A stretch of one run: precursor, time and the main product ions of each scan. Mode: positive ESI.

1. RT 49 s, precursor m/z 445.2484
              Ion m/z    relative abundance
             185.0909                   166
             214.9566                   224
             254.9420                   195
             262.9086                   148
             262.9337                   445
             280.9874                   460
             294.8717                   157
             297.0222                   999
             315.0009                   596
             315.9642                   163
             322.9489                   165
             332.0051                   334
             342.9302                   170
             357.0179                   173

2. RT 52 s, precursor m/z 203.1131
              Ion m/z    relative abundance
              80.0558                    69
              82.9994                   583
             101.0089                   999
             101.9534                    78
             119.0091                    93
             119.0231                   168
             143.0135                   163
             143.0287                   357
             143.0369                    61
             143.0543                   480
             161.0638                   596
             186.1089                    58
             203.1122                    73

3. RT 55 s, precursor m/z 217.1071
              Ion m/z    relative abundance
              54.9870                    33
              97.1212                   132
              98.9768                   999
             111.0447                    94
             157.0164                   445
             158.0057                   225
             173.0800                   353
             217.1106                    99

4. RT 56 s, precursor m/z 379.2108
              Ion m/z    relative abundance
              98.9743                    57
             145.9077                    92
             172.9452                   213
             188.8914                    79
             198.9622                    54
             214.9528                   999
             232.9612                    87
             256.9651                   715
             256.9989                   305
             258.9441                    77
             258.9678                   383
             276.9705                    95
             284.0438                    64
             318.9953                    68

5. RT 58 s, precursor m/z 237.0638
              Ion m/z    relative abundance
              56.9669                    36
              98.9761                   999
             116.9658                   158
             116.9868                    58
             117.0212                    54
             154.9776                    49
             158.9957                   569
             159.0326                   159
             159.0451                    81
             177.0088                   268
             177.0434                    71
             195.0361                   136
             219.0110                    86
             219.0514                   114

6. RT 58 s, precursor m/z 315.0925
              Ion m/z    relative abundance
              88.1118                   120
             191.0007                   236
             194.9230                   129
             194.9613                   194
             207.0330                   733
             209.0128                   155
             223.0637                   999
             225.0426                   339
             248.9837                   114
             254.9815                    92
             256.9643                   176
             281.0483                   505
             297.0848                    90
             299.0610                   160

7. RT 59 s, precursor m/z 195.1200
              Ion m/z    relative abundance
              83.0939                   140
              88.9370                   142
              88.9408                    32
              89.0631                   153
              98.9767                   185
             116.9678                   999
             125.0351                    38
             134.9776                    89
             134.9913                    40
             159.0340                    97
             159.0502                    43
             159.0912                    43

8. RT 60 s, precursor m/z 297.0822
              Ion m/z    relative abundance
             149.0184                   144
             149.0304                    86
             150.0244                   202
             195.9153                    50
             207.0354                   102
             214.9487                   311
             220.9623                    53
             248.9964                   168
             265.0233                   500
             281.0458                   356
             281.0560                   999

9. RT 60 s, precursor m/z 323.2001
              Ion m/z    relative abundance
              98.9758                   999
             130.9327                   143
             147.0386                   142
             158.9965                   334
             159.0333                   888
             161.0967                   484
             163.1109                   298
             177.0766                   155
             218.9090                   104
             218.9738                   104
             219.0517                   415
             219.0870                   490
             256.9685                   187
             262.9796                   619

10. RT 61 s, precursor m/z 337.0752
              Ion m/z    relative abundance
              59.0619                    78
              98.9800                    56
             145.9266                    41
             214.9546                   291
             216.9502                   647
             232.9916                    26
             234.9538                   104
             253.9087                    27
             256.9595                   136
             274.9813                   141
             276.9472                    85
             277.0106                    28
             279.0823                   521
             337.0732                   999

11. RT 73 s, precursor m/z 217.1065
              Ion m/z    relative abundance
              56.9661                   107
              74.9309                   123
              98.9760                   890
             111.0449                   266
             116.9485                    85
             129.0727                   269
             140.0051                   112
             155.0674                   123
             157.0176                   430
             158.0077                   218
             173.0805                   197
             175.0244                    83
             175.9877                   214
             217.1042                   999

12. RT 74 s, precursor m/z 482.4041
              Ion m/z    relative abundance
             184.0729                   262
             207.0321                   210
             223.0627                   239
             225.0434                   293
             281.0502                   999
             283.1744                   454
             297.0828                   205
             299.0623                   357
             355.0681                   592
             429.0840                   490
             447.0920                   266
             465.1090                   276
             465.3776                   200
             482.4050                   761

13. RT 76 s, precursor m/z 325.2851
              Ion m/z    relative abundance
             100.1136                    28
             115.0619                    36
             124.1177                    66
             163.1192                    32
             180.1725                   138
             195.0267                    24
             208.1708                   251
             226.1797                   211
             237.0819                    39
             258.9898                    41
             280.2892                    28
             308.2497                    84
             308.2609                   168
             325.2875                   999

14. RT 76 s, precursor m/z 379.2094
              Ion m/z    relative abundance
             149.0234                   123
             172.9417                   151
             214.9537                   999
             232.9642                   244
             256.9659                   322
             257.0018                   128
             258.9407                   282
             258.9640                   228
             274.9724                    85
             274.9859                    51
             275.0145                   179
             276.9629                    51
             336.9716                   118
             337.0345                    43

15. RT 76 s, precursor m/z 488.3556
              Ion m/z    relative abundance
              57.0716                    46
             121.0642                    58
             127.0706                    41
             133.0838                    35
             209.1153                    27
             233.1907                    87
             277.2129                   159
             301.0329                    32
             359.2065                   150
             359.2324                    35
             470.3409                    26
             471.2933                    53
             471.3315                   402
             488.3611                   999

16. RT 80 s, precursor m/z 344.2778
              Ion m/z    relative abundance
             152.0626                    36
             215.0247                    70
             233.0362                    46
             259.2009                    33
             277.2188                    71
             309.2398                    55
             327.0788                   999
             327.2000                   113
             344.2788                   177

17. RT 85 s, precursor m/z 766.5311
              Ion m/z    relative abundance
             133.0856                    24
             184.0738                    25
             291.2331                    30
             309.1872                     9
             335.2639                    28
             509.2251                     7
             662.2253                     9
             704.3781                   202
             705.3913                    20
             705.5797                     9
             706.3806                   133
             749.4996                   120
             764.0524                    20
             766.5309                   999

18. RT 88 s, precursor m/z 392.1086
              Ion m/z    relative abundance
             149.0211                   999
             150.0265                   379
             167.0348                   258
             209.0305                   182
             210.0336                   304
             225.0538                   126
             226.0609                   221
             271.9425                   450
             289.9511                   518
             290.9457                   143
             324.9954                   151
             341.0216                   271
             357.0489                   139
             357.0641                   159

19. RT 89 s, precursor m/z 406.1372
              Ion m/z    relative abundance
             149.0448                   231
             167.0547                    92
             207.0305                   563
             209.0099                    95
             223.0631                   999
             225.0429                   316
             265.0190                    83
             266.9973                    61
             281.0507                   642
             297.0818                   514
             299.0634                   136
             355.0732                   120
             371.1007                    70
             389.1124                   427

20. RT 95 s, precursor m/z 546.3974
              Ion m/z    relative abundance
              89.0608                    30
             104.1074                    51
             121.0649                    18
             133.0854                    52
             165.0923                    24
             177.1116                    23
             184.0730                   243
             247.2067                    37
             291.2321                    86
             335.2559                    28
             403.2329                    88
             528.3444                    94
             529.3742                   420
             546.3965                   999

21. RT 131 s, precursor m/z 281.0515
              Ion m/z    relative abundance
              73.0475                    43
              73.0539                    12
              98.9779                    38
             100.9747                    19
             190.9990                    33
             192.9766                    16
             205.0107                    47
             207.0289                    33
             225.0435                    35
             248.9892                   340
             254.9398                    45
             265.0160                   318
             266.9999                   146
             281.0517                   999

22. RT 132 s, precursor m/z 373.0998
              Ion m/z    relative abundance
              73.0486                   197
             268.9839                   120
             268.9954                   618
             269.9701                   240
             270.9821                   240
             271.9362                   932
             271.9479                   180
             285.0164                   185
             287.0034                   515
             289.9686                   124
             330.3033                   265
             356.1089                   780
             357.0635                   999
             357.0814                   528

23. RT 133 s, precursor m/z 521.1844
              Ion m/z    relative abundance
              59.0618                   999
             206.8485                    58
             234.9377                   155
             256.9548                   130
             318.9437                   109
             330.9205                    37
             357.8900                   115
             372.9733                    39
             374.9637                   118
             400.9818                   122
             417.1386                    83
             503.3040                   136
             521.1895                   940

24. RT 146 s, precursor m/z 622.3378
              Ion m/z    relative abundance
              86.0974                    20
             104.1072                    58
             184.0735                   235
             323.2214                    27
             381.3137                    17
             399.3227                    40
             447.2105                    58
             459.1964                    19
             477.2273                    32
             503.2416                    37
             506.2902                    66
             524.3763                    17
             562.3134                    99
             622.3395                   999

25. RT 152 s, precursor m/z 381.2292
              Ion m/z    relative abundance
             154.9332                   130
             172.9432                   951
             190.9547                    77
             214.9549                   317
             214.9893                   250
             216.9310                    86
             232.9672                   106
             233.0007                   163
             260.9587                   474
             276.9922                   129
             278.9677                   223
             321.2101                   999
             338.9920                   133
             339.2230                   314

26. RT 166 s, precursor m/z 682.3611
              Ion m/z    relative abundance
             393.8897                    11
             395.8003                    12
             411.9199                    20
             473.9135                    17
             525.1921                    13
             561.9562                    27
             578.0163                    14
             578.0774                    14
             581.2377                   139
             622.2869                    19
             637.2595                    15
             637.3083                   160
             637.3343                    15
             682.3665                   999

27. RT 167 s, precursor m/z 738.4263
              Ion m/z    relative abundance
             102.1281                   999
             184.0727                   394
             341.1478                    52
             537.2414                    65
             555.4495                    66
             595.2785                    69
             615.9938                   233
             618.1044                   163
             625.0656                    94
             625.1225                   141
             676.0685                    73
             676.2740                    73
             703.2214                    99
             721.5319                   101

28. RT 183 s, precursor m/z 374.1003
              Ion m/z    relative abundance
              73.0485                    59
             253.9628                    37
             268.9903                   314
             269.9874                   440
             288.0117                   156
             358.0656                   999
             374.0972                    74

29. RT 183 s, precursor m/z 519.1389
              Ion m/z    relative abundance
             147.0650                    92
             149.0486                    71
             207.0324                    70
             250.9003                   154
             256.9663                   130
             281.0534                   999
             299.0620                   134
             326.9731                   182
             341.0181                   209
             354.9501                    73
             398.9795                    78
             415.0282                   148
             415.0456                   294
             503.1056                   480

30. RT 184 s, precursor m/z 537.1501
              Ion m/z    relative abundance
             207.0310                    47
             223.0634                   219
             225.0444                    58
             266.9972                   187
             281.0529                   174
             285.0062                    51
             299.0567                    47
             355.0708                   779
             371.0999                   999
             372.9409                    70
             416.8824                    43
             519.1105                    58
             519.1652                    48
             537.1487                   100

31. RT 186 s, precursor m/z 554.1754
              Ion m/z    relative abundance
             207.0318                    83
             223.0636                   361
             225.0431                    50
             266.9994                   200
             281.0517                   272
             285.0096                    60
             297.0822                    84
             299.0618                    51
             341.0189                    44
             355.0704                   868
             371.1016                   999
             519.1399                    57
             537.1503                    90
             554.1753                   199

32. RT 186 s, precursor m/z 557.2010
              Ion m/z    relative abundance
             223.0629                   181
             224.0643                   169
             225.0612                   196
             282.0538                   111
             283.0491                   143
             355.0693                   123
             356.0706                   353
             357.0678                   486
             358.0694                   623
             371.1017                   167
             372.1024                   492
             373.0998                   606
             374.1005                   999
             540.1475                   186

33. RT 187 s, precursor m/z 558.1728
              Ion m/z    relative abundance
             223.0628                   142
             225.0618                   274
             268.9967                   165
             283.0498                   222
             357.0691                   695
             358.0672                   310
             359.0664                   649
             372.1000                   143
             373.0998                   934
             374.0997                   480
             375.0972                   999
             523.1290                   132
             541.1519                   138
             558.1718                   600

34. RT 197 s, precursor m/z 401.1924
              Ion m/z    relative abundance
             214.9554                   170
             289.0700                   380
             296.9606                   999

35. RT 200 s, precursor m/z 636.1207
              Ion m/z    relative abundance
             197.0789                    85
             384.9504                   201
             388.9822                    81
             402.9640                    71
             446.9697                   307
             462.9986                   508
             464.9796                   142
             481.0103                    83
             525.0164                   999
             541.0474                   561
             543.0228                   115
             601.0806                   664
             619.0853                   150
             636.1190                   450

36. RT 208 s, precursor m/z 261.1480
              Ion m/z    relative abundance
              98.9751                   999
              99.9776                   474
             116.9961                    73
             140.0029                   347
             141.0076                   214
             141.0405                    60
             158.9963                   405
             159.0358                   349
             160.0004                   293
             160.0349                   150
             177.0069                   150
             178.0228                   120
             201.0348                   168
             244.1208                   185

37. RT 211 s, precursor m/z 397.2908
              Ion m/z    relative abundance
             149.0224                   364
             150.0275                   272
             155.0289                   182
             173.0428                   314
             216.9482                   243
             234.8988                   116
             248.9563                    51
             253.1739                    52
             256.9668                   452
             274.9854                    54
             285.1619                   293
             292.9721                    56
             380.2113                   106
             397.2910                   999

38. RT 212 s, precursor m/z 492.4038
              Ion m/z    relative abundance
              60.0854                    32
             102.1282                   999
             251.0487                   102
             307.1076                   110
             363.1681                   269
             385.1514                    30
             411.0846                    35
             419.2321                   192
             475.2921                   311
             492.4051                   262

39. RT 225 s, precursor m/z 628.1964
              Ion m/z    relative abundance
             207.0336                    53
             223.0637                   236
             266.9990                   143
             268.9937                    44
             281.0509                   186
             297.0844                    98
             341.0157                   155
             355.0692                   870
             371.1018                   999
             429.0899                   139
             445.1158                   294
             593.1653                    78
             611.1708                    58
             628.1962                   702

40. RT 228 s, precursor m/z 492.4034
              Ion m/z    relative abundance
             102.1276                   999
             251.0463                    86
             307.1109                    81
             363.1702                   253
             419.2344                   158
             429.0905                    45
             475.3008                   286
             492.4040                   266

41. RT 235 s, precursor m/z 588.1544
              Ion m/z    relative abundance
             135.0619                   318
             197.0781                    45
             326.9650                   478
             344.9737                    53
             386.9951                    58
             388.9827                    86
             403.0319                   103
             415.0353                   256
             465.0493                   133
             477.0503                   999
             481.0796                   266
             493.0811                   254
             553.1175                    70
             588.1545                   485

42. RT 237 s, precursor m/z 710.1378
              Ion m/z    relative abundance
             135.0623                   256
             197.0779                   122
             462.9991                    76
             525.0166                   115
             537.0182                   999
             555.0309                    58
             599.0357                   450
             615.0645                   305
             650.1182                    53
             675.1014                   267
             693.1138                    87
             710.1380                   355

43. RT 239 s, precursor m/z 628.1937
              Ion m/z    relative abundance
             207.0320                    58
             223.0639                   322
             266.9991                   183
             281.0517                   224
             285.0096                    63
             297.0826                   107
             341.0179                   207
             355.0703                   999
             371.1016                   929
             429.0889                   195
             445.1201                   317
             593.1566                    88
             611.1682                    61
             628.1936                   363

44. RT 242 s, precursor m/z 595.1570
              Ion m/z    relative abundance
             217.0953                   370
             223.0844                   250
             267.0001                   501
             306.8615                   391
             355.0649                   999
             356.0592                   263
             357.0600                   527
             357.0773                   949
             414.9666                   796
             490.8384                   247
             490.9284                   989
             514.9202                   253
             532.9641                   258
             595.1555                   817

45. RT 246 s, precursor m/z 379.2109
              Ion m/z    relative abundance
             145.9122                    51
             149.0246                   168
             172.9440                    56
             196.9460                    60
             214.9542                   999
             232.9570                   238
             256.9694                    91
             258.9472                   244
             274.8970                    94
             275.0136                   251

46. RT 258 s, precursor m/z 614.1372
              Ion m/z    relative abundance
             207.0350                   135
             223.0656                   194
             281.0525                   221
             326.9687                   144
             341.0192                   361
             400.9869                   332
             415.0336                   520
             475.0020                   361
             489.0558                   230
             505.0914                   220
             563.0785                   497
             579.1071                   951
             597.1119                   366
             614.1442                   999

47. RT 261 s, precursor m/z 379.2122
              Ion m/z    relative abundance
             149.0202                   248
             172.9436                   228
             186.9290                   161
             196.9422                   110
             214.9553                   999
             230.9069                   339
             232.9694                   405
             256.9642                   341
             257.0104                   105
             258.9460                   253
             258.9645                   300
             274.9181                    87
             275.0095                   288
             292.9878                    90

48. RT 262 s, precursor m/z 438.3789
              Ion m/z    relative abundance
              89.0610                    69
             133.0859                   186
             149.0235                   207
             155.0330                    75
             173.0455                   153
             239.1488                   718
             256.9628                   124
             257.9720                   193
             285.1693                    94
             393.2927                   200
             397.2917                   737
             415.3149                   153
             421.3464                   331
             438.3770                   999

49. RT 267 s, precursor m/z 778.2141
              Ion m/z    relative abundance
             223.0633                   107
             281.0507                   127
             297.0829                    66
             299.0607                    52
             341.0190                    84
             355.0698                   613
             371.1012                   503
             373.0817                    51
             429.0882                   309
             445.1195                   122
             447.1005                    59
             521.1173                    39
             743.1765                    50
             778.2120                   999

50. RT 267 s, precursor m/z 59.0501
              Ion m/z    relative abundance
              59.0635                   999

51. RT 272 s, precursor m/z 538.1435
              Ion m/z    relative abundance
             207.0326                   362
             209.0117                    49
             223.0631                   999
             225.0446                   176
             281.0521                   950
             283.0391                    32
             297.0829                   211
             299.0619                   420
             415.0412                    82
             503.1079                   229
             521.1207                   399
             538.1435                   509

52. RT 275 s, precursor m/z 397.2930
              Ion m/z    relative abundance
              57.0708                   134
              59.0623                   385
             102.0625                   179
             149.0214                   999
             149.0303                   180
             150.0266                   469
             155.0323                   440
             173.0404                   175
             250.0770                   210
             256.9710                   591
             274.9731                   807
             285.1630                   398
             341.2292                   327
             380.2061                   805

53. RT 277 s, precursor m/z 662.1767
              Ion m/z    relative abundance
             135.0635                    77
             326.9670                    65
             388.9815                    69
             400.9828                   970
             418.9944                    57
             463.0018                    86
             477.0429                    85
             477.0591                   211
             489.0537                   999
             539.0807                    55
             551.0482                    70
             551.0705                   112
             567.1075                   168
             662.1745                   407

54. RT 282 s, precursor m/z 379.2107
              Ion m/z    relative abundance
             149.0251                   205
             154.9298                    78
             172.9433                   203
             196.9430                   103
             214.9534                   999
             230.9053                   104
             232.9639                   192
             256.9618                   202
             257.0002                   143
             258.9557                   240
             274.9744                    91
             275.0096                   248
             293.0156                    67
             318.9952                   131

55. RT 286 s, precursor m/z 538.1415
              Ion m/z    relative abundance
             149.0459                    50
             207.0334                   213
             209.0152                    53
             223.0629                   880
             225.0407                   134
             265.0177                    68
             281.0524                   973
             297.0847                    79
             299.0626                   367
             326.9669                   130
             341.0204                   155
             503.1078                   317
             521.1208                   999
             538.1442                   435

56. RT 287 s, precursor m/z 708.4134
              Ion m/z    relative abundance
              88.1131                   201
             357.0676                    18
             358.0698                    10
             359.0677                    20
             373.1021                    15
             374.0993                    15
             375.0977                    18
             377.0964                     8
             432.0847                     7
             433.0824                    15
             449.1191                    14
             673.1734                    14
             706.1544                     9
             708.4155                   999

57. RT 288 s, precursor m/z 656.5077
              Ion m/z    relative abundance
             155.1040                    39
             383.2371                   379
             383.2645                    22
             467.3744                   720
             467.4070                    54
             565.4094                    53
             591.3769                    54
             639.3205                    70
             656.5042                   999

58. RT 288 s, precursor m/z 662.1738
              Ion m/z    relative abundance
             135.0608                   153
             197.0726                    84
             326.9639                   126
             384.9492                    88
             400.9859                   999
             465.0687                    80
             477.0518                   482
             489.0512                   799
             539.0692                   256
             551.0745                   157
             555.1005                   199
             567.1105                   219
             601.9257                   164
             627.1420                   124

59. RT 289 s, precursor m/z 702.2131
              Ion m/z    relative abundance
             223.0637                   333
             266.9991                   169
             281.0514                   311
             297.0829                   228
             299.0612                    85
             341.0181                   433
             355.0698                   918
             359.0283                   118
             371.1012                   999
             429.0886                   848
             445.1201                   679
             519.1376                    81
             667.1762                   240
             702.2112                   546

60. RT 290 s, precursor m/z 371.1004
              Ion m/z    relative abundance
              59.0621                    36
              73.0478                   121
             268.9769                   773
             285.0064                   159
             371.1012                   999

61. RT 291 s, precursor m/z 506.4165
              Ion m/z    relative abundance
              88.1122                   999
             116.1395                    53
             506.4125                   582

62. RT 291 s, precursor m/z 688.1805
              Ion m/z    relative abundance
             281.0440                   341
             341.0111                   152
             355.0697                   999
             357.0751                   218
             371.0953                   222
             400.9871                   374
             415.0464                   190
             429.0883                   307
             431.0625                   274
             505.0847                   173
             579.1059                   119
             628.3168                   455
             637.0971                   166
             653.1267                   295

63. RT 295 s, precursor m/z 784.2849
              Ion m/z    relative abundance
             135.0615                   138
             460.9529                   320
             522.9668                   244
             599.0381                   146
             611.0389                   999
             661.0461                    73
             673.0526                   196
             677.0789                    94
             677.0995                    49
             689.0828                   202
             724.1230                    49
             749.1181                    70
             767.1352                    73
             784.2956                   252

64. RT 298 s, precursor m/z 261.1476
              Ion m/z    relative abundance
              98.9775                   999
              99.9782                   284
             139.9991                   380
             141.0154                   306
             141.0390                    75
             142.0330                    75
             158.9961                   146
             159.0623                    80
             160.0381                   279
             177.0076                   112
             201.0116                   179
             201.0266                   119
             201.0615                   179
             220.0512                    94

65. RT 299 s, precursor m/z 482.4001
              Ion m/z    relative abundance
              89.0600                   135
             133.0875                   159
             149.0326                    46
             177.1104                    55
             225.0612                    62
             283.1749                   670
             297.0830                    52
             299.0737                    65
             422.2255                    62
             441.2936                   825
             441.3290                    48
             465.3545                   118
             465.3782                   216
             482.4006                   999

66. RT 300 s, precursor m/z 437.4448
              Ion m/z    relative abundance
              57.0756                    67
              59.0628                   206
              71.0848                   113
              85.1036                   110
              88.1131                   126
             149.0219                   540
             150.0285                   201
             256.9622                   706
             274.9797                   504
             334.9967                   109
             377.0658                   174
             377.3371                   174
             396.2997                   178
             420.3163                   999

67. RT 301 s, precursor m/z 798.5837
              Ion m/z    relative abundance
             149.0238                   188
             167.0334                    84
             279.1604                   108
             391.2840                   999
             408.3086                    37
             798.5759                   230

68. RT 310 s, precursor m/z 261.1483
              Ion m/z    relative abundance
              98.9752                   999
              99.9790                   146
             116.9987                   117
             117.9931                    47
             140.0041                   268
             140.9725                   231
             141.0030                    77
             158.9986                   511
             159.0332                   184
             160.0011                   314
             160.0341                   246
             177.0430                    57
             201.0232                   153
             220.0539                   128

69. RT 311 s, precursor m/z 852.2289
              Ion m/z    relative abundance
             223.0640                    66
             267.0009                    33
             281.0519                    86
             297.0817                    58
             299.0620                    38
             341.0166                    77
             355.0685                   448
             371.1007                   351
             429.0881                   289
             445.1188                   172
             447.1009                    38
             503.1087                    38
             521.1178                    43
             852.2273                   999

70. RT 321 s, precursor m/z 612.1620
              Ion m/z    relative abundance
             207.0328                    93
             223.0637                   303
             225.0426                    64
             267.0002                    57
             281.0509                   999
             297.0824                   711
             299.0608                   341
             355.0694                   880
             371.1022                    50
             373.0797                   112
             595.1348                   252
             612.1644                   647

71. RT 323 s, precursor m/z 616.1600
              Ion m/z    relative abundance
             223.0650                   166
             225.0582                   196
             281.0531                   212
             283.0490                   426
             284.0485                   157
             285.0415                   228
             298.0807                   231
             299.0781                   316
             301.0669                   369
             357.0655                   622
             358.0736                   218
             359.0630                   264
             599.1273                   248
             616.1617                   999

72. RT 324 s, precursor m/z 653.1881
              Ion m/z    relative abundance
              59.0621                   249
             357.0738                    56
             424.8475                   102
             425.9114                    20
             462.8379                    85
             486.8160                    65
             653.1825                   999

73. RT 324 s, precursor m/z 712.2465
              Ion m/z    relative abundance
             281.0493                   176
             299.0591                    31
             326.9672                    31
             341.0185                    54
             415.0283                    66
             415.0480                    58
             503.1057                   421
             529.8527                    27
             661.1711                    88
             661.2057                    47
             677.2086                   903
             677.2592                    40
             695.2112                   188
             712.2453                   999

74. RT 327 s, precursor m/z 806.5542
              Ion m/z    relative abundance
             184.0727                   194
             222.0872                    39
             341.1220                    31
             354.1270                    21
             537.3412                    87
             550.3476                    55
             578.3755                    18
             606.4129                    55
             621.4319                   111
             649.4293                    17
             650.4371                    93
             653.4243                    18
             661.4645                    99
             806.5515                   999

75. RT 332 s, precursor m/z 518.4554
              Ion m/z    relative abundance
              88.1129                   460
             239.1488                    18
             367.3374                    37
             371.2469                    37
             399.2768                   183
             421.3500                   180
             431.3539                   234
             438.3790                   172
             458.2773                    41
             483.3631                    17
             483.3734                    25
             501.3388                    26
             518.4525                   999

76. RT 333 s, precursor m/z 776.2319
              Ion m/z    relative abundance
             223.0638                   191
             266.9994                   113
             281.0515                   378
             297.0827                   197
             299.0619                   110
             341.0183                   325
             355.0698                   800
             371.1012                   999
             429.0886                   599
             445.1202                   619
             503.1078                   424
             519.1385                   169
             741.1937                   394
             776.2286                   753

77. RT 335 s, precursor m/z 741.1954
              Ion m/z    relative abundance
             147.0659                    82
             149.0429                    67
             221.0827                   148
             281.0507                   891
             295.1071                    51
             299.0621                   258
             341.0189                   427
             355.0742                   181
             359.0255                    75
             415.0341                   285
             429.0864                   532
             503.1068                   999
             725.1663                    80
             741.1987                   911

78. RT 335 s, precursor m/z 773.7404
              Ion m/z    relative abundance
             149.0222                   195
             184.0726                   999
             279.1491                    64
             383.3360                   652
             651.2739                    98
             755.5970                   158

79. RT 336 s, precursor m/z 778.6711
              Ion m/z    relative abundance
             281.0509                   479
             341.0179                   368
             355.0703                   999
             356.0714                   632
             357.0684                   970
             371.1016                   926
             372.1019                   570
             373.0999                   925
             429.0883                   386
             431.0869                   604
             445.1191                   392
             447.1182                   648
             505.1055                   510
             743.1926                   774

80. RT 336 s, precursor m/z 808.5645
              Ion m/z    relative abundance
             184.0723                   138
             222.0928                    14
             240.0974                    33
             537.3494                    37
             550.3604                    30
             620.4372                    12
             621.4321                    23
             649.4707                    34
             650.4377                    84
             653.4295                    16
             678.4713                    21
             790.4850                    18
             806.5621                    18
             808.5698                   999

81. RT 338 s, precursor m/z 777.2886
              Ion m/z    relative abundance
             281.0511                   384
             341.0182                   298
             342.0177                   263
             355.0704                   921
             356.0714                   863
             371.1017                   997
             372.1024                   999
             429.0887                   427
             430.0893                   554
             445.1202                   473
             446.1208                   674
             503.1043                   251
             504.1071                   483
             742.1952                   720

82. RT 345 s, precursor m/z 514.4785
              Ion m/z    relative abundance
              88.0776                    35
              88.1131                   999
             167.0370                    40
             389.9628                    35
             391.2816                   144
             411.9787                    36
             454.1864                    38
             454.3583                    47
             454.4000                    47
             497.3781                    69
             514.4840                   969

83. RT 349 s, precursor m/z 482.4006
              Ion m/z    relative abundance
              89.0623                   151
             133.0874                   103
             157.1183                    38
             177.1084                   104
             271.1223                    50
             283.0518                    38
             283.1754                   624
             357.0645                    43
             385.2879                    90
             399.2419                   213
             412.2582                   216
             420.2563                    47
             465.3830                   250
             482.4044                   999

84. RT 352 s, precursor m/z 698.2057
              Ion m/z    relative abundance
             135.0606                    40
             197.0771                   232
             197.0843                   140
             259.0970                   137
             277.1047                    57
             295.1031                    39
             391.0192                    45
             489.8723                    76
             525.0538                    52
             525.0920                   274
             603.1120                   168
             603.1329                   999

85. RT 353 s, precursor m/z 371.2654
              Ion m/z    relative abundance
              59.0641                   608
              59.9350                   153
             162.9441                   168
             162.9531                   253
             180.9560                    89
             266.9812                   108
             268.9759                   920
             362.2532                   377
             371.2619                   999

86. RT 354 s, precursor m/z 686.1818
              Ion m/z    relative abundance
             184.0715                    30
             223.0604                    47
             267.0054                    64
             268.9831                    48
             281.0493                   228
             297.0797                    54
             341.0206                   179
             355.0674                   984
             371.0985                   959
             429.0916                    91
             429.1142                   131
             445.1127                    61
             445.1353                    77
             686.1810                   999

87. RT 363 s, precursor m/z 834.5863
              Ion m/z    relative abundance
             184.0726                   189
             222.0878                    11
             565.3738                    19
             578.3781                    22
             634.4432                    25
             649.4605                    17
             678.4640                    18
             688.4895                    25
             689.4982                   359
             718.5014                    21
             721.4814                    21
             788.5745                    32
             834.5833                   999

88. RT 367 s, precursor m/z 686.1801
              Ion m/z    relative abundance
             223.0633                   107
             266.9991                   104
             281.0511                   193
             285.0092                    41
             297.0822                    89
             299.0619                    49
             355.0703                   999
             371.1020                   859
             373.0803                    52
             429.0886                    89
             686.1823                   786

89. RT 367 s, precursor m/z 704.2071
              Ion m/z    relative abundance
             184.0690                   133
             223.0661                   124
             281.0543                    84
             285.0123                    85
             299.0819                   131
             341.0119                   116
             355.0695                   653
             357.0775                   228
             371.1002                   388
             373.1041                   216
             431.0965                   105
             445.1096                   159
             447.1172                   112
             704.2059                   999

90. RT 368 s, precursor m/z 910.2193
              Ion m/z    relative abundance
             281.0460                    50
             355.0711                   204
             371.0973                    58
             429.0880                   116
             489.0578                    60
             503.1018                    74
             505.0787                    44
             563.0785                    70
             579.1016                    82
             637.1010                   112
             653.1253                   124
             875.1818                   289
             879.0181                    71
             910.2203                   999

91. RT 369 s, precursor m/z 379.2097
              Ion m/z    relative abundance
             145.9090                   139
             149.0158                   105
             149.0231                    35
             154.9389                    72
             172.9385                   404
             214.9534                   999
             232.9583                   220
             256.9638                   539
             257.0002                   185
             258.9677                   440
             274.9748                   143
             318.9653                   206
             318.9754                   257

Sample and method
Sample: run type: pooled QC
Dataset: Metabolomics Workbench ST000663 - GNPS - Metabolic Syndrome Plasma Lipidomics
